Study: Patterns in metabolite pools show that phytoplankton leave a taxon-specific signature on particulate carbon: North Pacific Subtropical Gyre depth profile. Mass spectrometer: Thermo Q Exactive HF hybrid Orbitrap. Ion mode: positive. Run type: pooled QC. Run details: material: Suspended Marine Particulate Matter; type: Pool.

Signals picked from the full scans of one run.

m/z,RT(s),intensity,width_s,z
154.098,48,1.5e5,4,-
362.881,48,1.3e5,1,-
284.925,48,1.1e5,1,-
202.033,49,7.6e5,2,-
392.035,49,6.9e5,2,-
246.964,49,6.3e5,2,-
162.998,49,5.5e5,2,-
243.059,49,5.4e5,2,-
145.109,49,5.2e5,2,-
244.014,49,5.1e5,2,-
184.980,49,5.1e5,2,-
237.032,49,5.1e5,2,-
213.124,49,4.3e5,2,-
224.982,49,4.0e5,2,-
234.539,49,3.7e5,2,-
141.047,49,3.3e5,1,-
200.041,49,3.3e5,2,-
208.530,49,3.2e5,2,-
166.086,49,3.0e5,2,-
136.062,49,2.8e5,2,-
198.008,49,2.7e5,2,-
209.045,49,2.6e5,2,-
454.979,49,2.5e5,2,-
180.575,49,2.4e5,4,-
266.075,49,2.3e5,2,-
206.037,49,2.3e5,2,-
254.043,49,2.3e5,2,-
306.919,49,2.2e5,1,-
239.034,49,2.2e5,2,-
246.011,49,2.1e5,1,-
242.939,49,2.1e5,2,-
167.074,49,2.1e5,1,-
260.946,49,1.9e5,1,-
138.103,49,1.9e5,6,-
123.055,49,1.8e5,3,-
443.013,49,1.8e5,2,-
421.031,49,1.7e5,2,-
230.042,49,1.7e5,1,-
270.975,49,1.7e5,1,-
416.053,49,1.5e5,2,-
262.943,49,1.5e5,1,-
177.051,49,1.5e5,1,-
220.957,49,1.4e5,1,-
282.928,49,1.4e5,1,-
228.035,49,4.3e5,2,-
191.034,49,3.2e5,2,-
144.113,49,2.2e5,7,-
239.989,49,2.0e5,1,-
221.084,49,1.9e5,2,-
216.518,49,1.9e5,1,-
97.040,49,1.7e5,3,-
186.028,49,1.7e5,6,-
213.983,49,1.3e5,4,-
411.067,49,1.2e5,1,-
217.894,49,3.0e5,7,-
169.977,49,2.2e5,4,-
215.088,49,1.8e5,9,-
339.996,49,1.2e5,1,-
341.994,49,9.5e4,2,-
370.741,50,1.3e5,4,-
232.829,50,1.2e5,8,-
126.990,50,8.6e4,6,-
141.066,50,7.2e5,3,-
199.988,50,2.2e5,4,-
171.993,50,1.8e5,3,-
219.892,50,1.2e5,4,-
432.694,50,1.1e5,5,-
193.090,50,1.0e5,1,-
227.923,50,9.7e4,4,-
193.974,50,8.7e4,3,-
96.045,50,5.0e5,2,-
229.958,50,2.7e5,5,-
234.826,50,1.9e5,7,-
316.978,50,1.3e5,3,-
162.002,50,1.1e5,3,-
182.516,50,9.5e4,3,-
194.118,50,9.1e4,3,-
262.916,50,8.6e4,4,-
142.010,50,8.4e4,2,-
267.918,50,8.0e4,3,-
257.985,50,7.9e4,3,-
288.851,50,7.7e4,4,-
175.913,50,7.5e4,4,-
332.955,50,7.3e4,3,-
222.879,51,5.1e5,10,-
140.082,51,4.6e5,7,-
251.940,51,3.9e5,5,-
222.656,51,2.6e5,4,-
261.145,51,1.3e5,3,-
245.936,51,1.2e5,5,-
338.797,51,1.2e5,4,-
244.024,51,1.1e5,3,-
408.703,51,1.1e5,4,-
95.061,51,1.1e5,4,-
218.920,51,1.0e5,4,-
297.933,51,9.4e4,4,-
177.996,51,8.9e4,19,-
302.917,51,8.9e4,3,-
166.916,51,8.3e4,4,-
396.816,51,8.0e4,4,-
196.108,51,8.0e4,2,-
398.753,51,7.6e4,3,-
313.911,51,7.5e4,3,-
326.831,51,7.0e4,3,-
306.766,51,6.7e4,2,-
160.022,51,6.6e4,8,-
142.901,51,5.8e4,3,-
142.098,51,3.5e5,7,-
100.087,51,3.1e5,9,-
186.113,51,2.6e5,5,-
115.051,51,2.5e5,7,-
139.098,51,1.9e5,5,-
112.087,51,1.8e5,6,-
167.129,51,1.4e5,3,-
133.061,51,1.2e5,4,-
170.093,51,1.2e5,3,-
236.998,51,1.1e5,3,-
291.831,51,1.0e5,3,-
96.081,51,9.0e4,2,-
286.942,51,9.0e4,3,-
194.878,51,8.2e4,12,-
161.092,51,8.2e4,2,-
248.807,51,6.6e4,2,-
144.004,51,6.4e4,2,-
109.076,51,2.5e5,7,-
200.962,51,2.3e5,7,-
174.527,51,1.8e5,3,-
224.876,51,1.7e5,7,-
154.014,51,1.4e5,4,-
247.956,51,1.3e5,7,-
394.819,51,1.1e5,3,-
236.824,51,1.0e5,17,-
177.946,51,9.8e4,21,-
150.103,51,9.2e4,3,-
310.846,51,8.6e4,4,-
167.068,51,6.8e4,2,-
103.087,52,6.5e5,8,-
347.145,52,4.3e5,3,-
215.016,52,2.5e5,4,-
123.055,52,1.9e5,5,-
158.093,52,1.3e5,5,-
166.046,52,1.3e5,5,-
180.895,52,1.2e5,4,-
346.889,52,8.5e4,3,-
171.138,52,7.9e4,4,-
237.021,52,6.9e4,2,-
232.908,52,6.1e4,3,-
226.992,52,7.8e4,3,-
418.731,52,7.2e4,2,-
298.880,52,8.6e4,4,-
100.064,52,7.4e4,1,-
223.939,52,6.7e4,2,-
369.051,52,2.6e5,3,-
228.924,52,1.7e5,22,-
168.088,52,1.5e5,1,-
391.033,52,1.5e5,4,-
168.102,52,1.1e5,4,-
235.170,52,7.3e4,3,-
364.066,52,6.8e4,2,-
413.015,52,6.3e4,1,-
180.002,52,6.0e4,2,-
144.605,53,3.3e5,2,-
186.185,53,7.5e4,3,-
195.025,53,3.5e5,4,-
156.949,53,3.1e5,4,-
125.096,53,8.6e4,4,-
174.025,53,8.3e4,3,-
129.091,53,8.2e4,2,-
101.097,53,7.8e4,1,-
185.154,53,6.9e4,4,-
229.072,53,6.9e4,4,-
217.180,53,6.5e4,1,-
111.081,53,6.4e4,3,-
199.169,53,2.8e5,41,-
136.001,53,2.7e5,16,-
219.048,53,2.6e5,3,-
150.078,53,2.5e5,1,-
231.116,53,2.3e5,4,-
182.136,53,1.9e5,14,-
223.064,53,1.1e5,6,-
111.117,53,1.1e5,43,-
155.107,53,9.2e4,4,-
187.127,53,7.3e4,4,-
118.972,53,7.0e4,3,-
221.942,53,6.2e4,2,-
143.070,53,6.1e4,3,-
246.097,54,7.0e5,1,-
228.098,54,4.5e5,1,-
172.088,54,4.0e5,1,-
189.074,54,3.4e5,1,-
105.004,54,3.3e5,3,-
268.079,54,2.4e5,1,-
134.967,54,1.9e5,4,-
251.653,54,1.6e5,1,-
101.060,54,1.6e5,79,-
127.112,54,8.3e4,11,-
161.096,54,7.9e4,2,-
167.107,54,7.2e4,4,-
111.045,54,7.1e4,2,-
239.034,54,6.4e4,1,-
173.045,54,5.5e4,2,-
113.097,54,5.2e4,2,-
133.099,54,6.3e5,2,-
332.076,54,5.6e5,1,-
172.133,54,5.2e5,2,-
348.071,54,4.9e5,2,-
307.084,54,4.3e5,1,-
370.053,54,2.4e5,2,-
426.130,54,1.8e5,1,-
216.017,54,1.4e5,1,-
212.128,54,1.4e5,1,-
269.161,54,1.2e5,1,-
245.155,54,1.2e5,1,-
177.132,54,9.9e4,3,-
226.053,54,7.5e4,4,-
144.138,54,7.2e4,2,-
123.117,54,6.1e4,2,-
204.079,54,7.4e5,1,-
182.068,54,7.1e5,2,-
259.129,54,6.6e5,2,-
130.050,54,3.5e5,2,-
183.077,54,3.4e5,1,-
244.129,54,2.8e5,2,-
184.133,54,2.7e5,2,-
208.635,54,2.6e5,2,-
126.066,54,2.5e5,2,-
259.166,54,2.3e5,1,-
345.046,54,2.2e5,1,-
206.076,54,2.1e5,1,-
188.121,54,1.9e5,2,-
367.028,54,1.7e5,1,-
195.129,54,1.6e5,2,-
201.639,54,1.5e5,1,-
223.640,54,1.0e5,1,-
194.632,54,9.9e4,1,-
225.645,54,9.9e4,1,-
237.145,54,9.5e4,2,-
230.150,54,8.9e4,2,-
128.071,54,7.7e4,4,-
180.136,55,6.1e5,2,-
180.124,55,3.7e5,3,1
221.084,55,2.3e5,2,-
329.135,55,2.2e5,2,-
204.160,55,2.1e5,2,-
199.058,55,1.6e5,3,-
201.627,55,1.3e5,2,-
218.139,55,9.9e4,2,-
288.203,55,5.5e5,2,-
137.059,55,2.4e5,2,-
116.053,55,1.6e5,3,-
101.053,55,6.9e4,4,-
177.051,55,2.1e5,3,-
147.594,55,1.6e5,2,-
169.036,56,6.9e5,2,-
196.155,56,4.8e5,2,-
325.089,56,4.2e5,2,-
220.032,56,3.5e5,2,-
190.013,56,3.1e5,2,-
107.550,56,2.7e5,1,-
189.053,56,2.7e5,2,-
260.161,56,2.2e5,3,-
278.037,56,2.1e5,2,-
154.072,56,1.9e5,2,-
110.035,56,1.8e5,1,-
135.030,56,1.8e5,2,-
167.023,56,1.7e5,1,-
209.127,56,1.6e5,3,-
231.998,56,1.6e5,2,-
204.066,56,1.5e5,1,-
219.071,56,1.4e5,1,-
251.029,56,1.3e5,1,-
186.055,56,1.2e5,1,-
200.121,56,1.1e5,1,-
280.674,56,1.0e5,2,-
128.046,56,9.9e4,1,-
186.149,56,8.9e4,2,-
237.021,56,7.8e4,4,-
254.987,56,7.5e5,14,-
224.078,56,4.6e5,2,-
261.058,56,3.3e5,2,-
227.082,56,2.6e5,2,-
232.061,56,2.4e5,2,-
189.005,56,1.9e5,2,-
267.962,56,1.6e5,1,-
236.009,56,1.4e5,2,-
113.035,56,1.2e5,1,-
169.965,56,1.0e5,11,-
247.129,56,1.0e5,2,-
237.637,56,9.1e4,2,-
239.162,56,6.8e4,6,-
208.100,56,2.0e5,2,-
198.149,56,1.2e5,2,-
217.155,56,9.7e4,3,-
218.920,56,6.5e4,8,-
102.067,56,6.5e4,3,-
239.034,56,6.1e4,2,-
183.034,57,2.7e5,15,-
252.163,57,2.2e5,2,-
219.134,57,2.1e5,4,-
310.177,57,1.2e5,1,-
246.145,57,8.2e4,3,-
239.967,57,7.4e4,2,-
226.992,57,6.6e4,5,-
286.942,57,6.5e4,6,-
250.804,57,6.1e4,3,-
94.544,57,1.9e5,16,-
256.176,57,1.6e5,2,-
162.002,57,9.3e4,8,-
238.165,57,7.3e4,2,-
221.942,57,6.2e4,3,-
438.160,57,3.5e5,2,-
196.046,57,2.8e5,2,-
237.072,57,2.3e5,2,-
175.097,57,2.2e5,3,-
448.168,57,1.6e5,2,-
214.057,57,1.2e5,2,-
177.014,57,1.0e5,2,-
212.023,57,1.0e5,2,-
158.964,57,8.1e4,26,-
414.162,58,6.2e5,2,1
450.139,58,5.2e5,2,-
238.094,58,3.5e5,2,-
189.124,58,3.3e5,4,-
436.145,58,3.3e5,2,-
239.083,58,1.8e5,2,-
125.045,58,1.5e5,15,-
452.136,58,1.4e5,1,-
198.995,58,1.3e5,2,-
240.109,58,1.3e5,3,-
242.051,58,1.3e5,2,-
339.178,58,1.2e5,1,-
138.028,58,9.6e4,16,-
297.933,58,8.6e4,9,-
287.897,58,7.8e4,6,-
226.054,58,7.5e4,6,-
472.121,58,6.8e4,1,-
193.068,58,1.6e5,2,-
180.895,58,9.0e4,17,-
193.131,58,8.5e4,7,-
92.035,58,7.4e4,3,-
227.923,58,7.1e4,5,-
200.962,58,2.1e5,15,-
228.080,58,1.7e5,2,-
255.987,58,1.7e5,14,-
236.149,58,1.5e5,2,-
245.959,58,1.4e5,12,-
221.041,58,1.3e5,2,-
270.869,58,7.2e4,7,-
290.867,58,6.8e4,3,-
192.882,58,5.4e4,3,-
160.982,59,2.1e5,2,-
148.027,59,1.7e5,20,-
147.031,59,1.5e5,12,-
201.066,59,1.2e5,1,-
254.884,59,9.3e4,7,-
170.041,59,9.0e4,15,-
125.082,59,8.4e4,4,-
430.697,59,7.6e4,8,-
130.024,59,7.1e4,3,-
182.516,59,6.0e4,4,-
129.091,59,5.7e4,2,-
111.081,59,5.6e4,2,-
119.050,59,3.3e5,2,-
147.044,59,3.1e5,2,-
226.045,59,2.2e5,2,-
91.055,59,1.8e5,3,-
250.056,59,1.5e5,2,-
291.083,59,1.3e5,2,-
186.028,59,1.1e5,15,-
284.004,59,1.0e5,1,-
119.036,59,9.6e4,23,-
225.926,59,8.8e4,12,-
258.982,59,7.4e4,12,-
272.038,59,6.9e4,1,-
324.809,59,6.0e4,2,-
247.129,59,1.8e5,2,-
185.031,59,7.8e4,12,-
290.848,59,7.3e4,6,-
185.165,60,1.7e5,2,-
134.064,60,7.3e4,6,-
302.917,60,6.7e4,4,-
218.139,60,7.5e5,2,1
203.139,60,3.8e5,8,-
194.140,60,3.1e5,4,-
156.138,60,1.4e5,2,-
338.182,60,1.2e5,2,-
120.081,60,1.2e5,4,-
267.013,60,1.2e5,14,-
175.119,60,1.2e5,3,-
296.779,60,7.9e4,4,-
166.072,60,7.0e4,4,-
186.957,60,6.2e4,3,-
161.597,60,2.4e5,2,-
143.069,60,1.0e5,3,-
167.107,60,5.5e4,3,-
119.988,60,5.4e4,2,-
262.933,61,1.8e5,16,-
154.014,61,1.2e5,12,-
304.914,61,8.9e4,10,-
103.032,61,6.4e4,2,-
